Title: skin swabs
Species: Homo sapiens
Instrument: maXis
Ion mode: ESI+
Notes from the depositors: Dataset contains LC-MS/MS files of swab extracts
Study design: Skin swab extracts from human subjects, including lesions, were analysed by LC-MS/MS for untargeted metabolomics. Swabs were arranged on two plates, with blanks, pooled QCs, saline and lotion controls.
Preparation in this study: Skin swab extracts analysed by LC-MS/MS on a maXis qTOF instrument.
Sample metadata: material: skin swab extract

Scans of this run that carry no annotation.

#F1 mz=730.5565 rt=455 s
strong (>40%): m/z 89.060 117.092 133.086 173.156 175.135 228.118 233.183 309.209 343.327 367.267 379.034 379.255 388.283 544.776 713.555 714.529 727.541 728.810

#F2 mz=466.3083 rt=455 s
strong (>40%): m/z 115.077 117.097 133.088 161.116 175.138 186.193 210.965 226.218 257.134 282.051 292.224 305.731 325.205 364.701 369.263 421.301 449.295 455.819

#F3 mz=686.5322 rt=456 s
strong (>40%): m/z 686.542
medium (10-40%): m/z 669.518 670.521
weak (<10%): m/z 117.088 127.149 135.035 177.113 205.097 219.161 221.140 234.015 351.256 429.238 470.731 491.407 525.832 613.433 683.232

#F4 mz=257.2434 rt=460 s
strong (>40%): m/z 257.246
medium (10-40%): m/z 107.091 131.109 156.182 177.170 182.025
weak (<10%): m/z 85.105 198.990 232.067 255.244

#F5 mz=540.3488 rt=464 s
strong (>40%): m/z 224.063 417.731 537.613 538.365 540.352
medium (10-40%): m/z 89.063 104.083 133.086 205.111 256.814 339.160 358.055 366.279 371.113 372.100 425.737 501.697 529.860

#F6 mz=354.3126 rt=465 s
strong (>40%): m/z 331.302 354.316
medium (10-40%): m/z 113.080 313.293 332.304
weak (<10%): m/z 77.009 87.025 97.046 101.043 115.055 131.087 140.902 149.102 229.146 267.251 336.298 336.321 352.360

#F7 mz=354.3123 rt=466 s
strong (>40%): m/z 331.304 354.317
medium (10-40%): m/z 313.288
weak (<10%): m/z 75.023 81.072 101.043 116.060 118.063 127.097 129.075 131.088 147.082 170.157 295.279 314.297 331.358 332.307 352.358

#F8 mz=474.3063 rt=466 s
strong (>40%): m/z 133.084 224.120 228.123 435.955
medium (10-40%): m/z 89.060 155.176 175.143 219.166 230.216 253.943 289.183 321.221 330.815 372.248 377.211 414.267 437.230 472.790

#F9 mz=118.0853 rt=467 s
strong (>40%): m/z 118.086
medium (10-40%): m/z 118.127

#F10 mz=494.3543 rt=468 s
strong (>40%): m/z 117.093
medium (10-40%): m/z 100.109 157.113 158.116 175.131 176.090 186.083 213.012 228.122 233.172 270.242 303.110 359.709 387.234 392.009 407.200 409.266 450.333

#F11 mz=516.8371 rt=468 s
strong (>40%): m/z 516.839
medium (10-40%): m/z 99.082 115.092 117.093 177.113 233.170 298.040 305.238 313.272 361.251 373.329 408.386 458.775 461.319 473.123 487.334 489.312 515.106

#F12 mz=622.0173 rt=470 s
strong (>40%): m/z 622.026
medium (10-40%): m/z 159.144 188.984 233.175 267.942 540.013 619.900
weak (<10%): m/z 115.076 147.099 219.157 272.249 291.220 293.206 311.975 336.955 362.785 540.355 619.529

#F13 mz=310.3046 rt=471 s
strong (>40%): m/z 310.307
medium (10-40%): m/z 95.081 99.121 113.134 120.988 163.157 199.035 222.883 254.869 258.870 276.238 291.897 293.269 293.295 307.079
weak (<10%): m/z 207.207

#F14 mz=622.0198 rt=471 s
strong (>40%): m/z 622.029
medium (10-40%): m/z 117.089 175.132 229.962 267.947 351.960
weak (<10%): m/z 100.091 166.131 171.175 229.133 233.172 235.155 265.949 372.938 446.735 548.379 601.400 619.432

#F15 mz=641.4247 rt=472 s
strong (>40%): m/z 82.945 101.093 117.087 134.088 171.021 177.110 215.189 242.849 261.056 273.199 298.213 301.722 319.244 327.342 383.264 400.244 461.261 638.962

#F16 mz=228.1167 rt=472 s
strong (>40%): m/z 228.117
medium (10-40%): m/z 139.117 141.935 184.209 186.979 187.993

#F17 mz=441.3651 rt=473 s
strong (>40%): m/z 423.365 441.368
medium (10-40%): m/z 99.082 109.103 137.130 153.127 165.126 177.161 179.138 189.162 201.163 204.181 205.152 215.185 220.212 350.322 406.356 424.357

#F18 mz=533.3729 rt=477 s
strong (>40%): m/z 533.380
weak (<10%): m/z 99.081 133.085 158.130 185.030 185.189 206.980 215.165 228.128 257.204 287.252 297.990 365.198 372.236 384.737 429.277 470.058 531.359

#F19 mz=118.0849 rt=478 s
strong (>40%): m/z 118.088
medium (10-40%): m/z 118.123

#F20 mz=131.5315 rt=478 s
strong (>40%): m/z 86.097 111.023 124.970
medium (10-40%): m/z 113.963

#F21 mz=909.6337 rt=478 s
strong (>40%): m/z 909.645
medium (10-40%): m/z 907.628
weak (<10%): m/z 228.123 312.792 314.780 425.180 439.164 479.898 511.397 560.346 605.887 615.452 665.562 678.448 686.620 826.057 831.915 871.037

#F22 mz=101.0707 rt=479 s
strong (>40%): m/z 101.072
medium (10-40%): m/z 84.694

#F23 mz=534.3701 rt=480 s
strong (>40%): m/z 157.124 531.418
medium (10-40%): m/z 81.037 99.081 117.097 158.125 175.135 197.120 215.156 264.177 273.202 305.099 316.806 371.247 396.952 429.282 531.377 531.860

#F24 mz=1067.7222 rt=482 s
strong (>40%): m/z 1025.696 1064.078
medium (10-40%): m/z 101.060 235.026 254.822 355.149 361.771 415.812 442.654 447.694 556.643 611.404 716.446 833.353 927.867 949.528 1027.679 1063.952

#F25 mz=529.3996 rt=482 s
strong (>40%): m/z 529.404
medium (10-40%): m/z 99.116 111.128 133.083 157.122 215.174 240.162 251.184 273.210 304.996 416.310 465.247 511.465 527.403
weak (<10%): m/z 364.195 462.780 511.404 526.419

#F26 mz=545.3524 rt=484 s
strong (>40%): m/z 184.888 212.124 228.122 238.100 250.071 301.895 542.577 543.576
medium (10-40%): m/z 193.150 237.116 252.801 294.322 298.349 458.956 459.408 509.172 543.280 543.440

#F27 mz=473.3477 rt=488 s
strong (>40%): m/z 117.091 117.964 172.114 175.133 228.130 471.356
medium (10-40%): m/z 85.105 115.109 173.116 176.132 199.000 251.186 297.241 368.258 375.333 406.240 437.339 466.367

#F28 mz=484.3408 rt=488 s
strong (>40%): m/z 115.114 173.156
medium (10-40%): m/z 81.031 99.080 117.108 139.075 188.081 228.123 232.187 277.182 287.166 309.096 366.283 370.750 389.271 422.781 464.184 481.340

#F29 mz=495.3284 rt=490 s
strong (>40%): m/z 495.336
medium (10-40%): m/z 174.155 204.034 258.823 284.803 337.092 452.912 460.810 493.550
weak (<10%): m/z 267.083 278.041 381.055 387.147 424.106 445.314 453.291 455.305 492.954

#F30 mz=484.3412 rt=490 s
strong (>40%): m/z 173.156 481.563
medium (10-40%): m/z 81.030 138.906 222.890 231.131 231.188 241.195 285.053 286.992 345.670 353.261 357.811 388.272 405.315 405.692 406.346 465.267
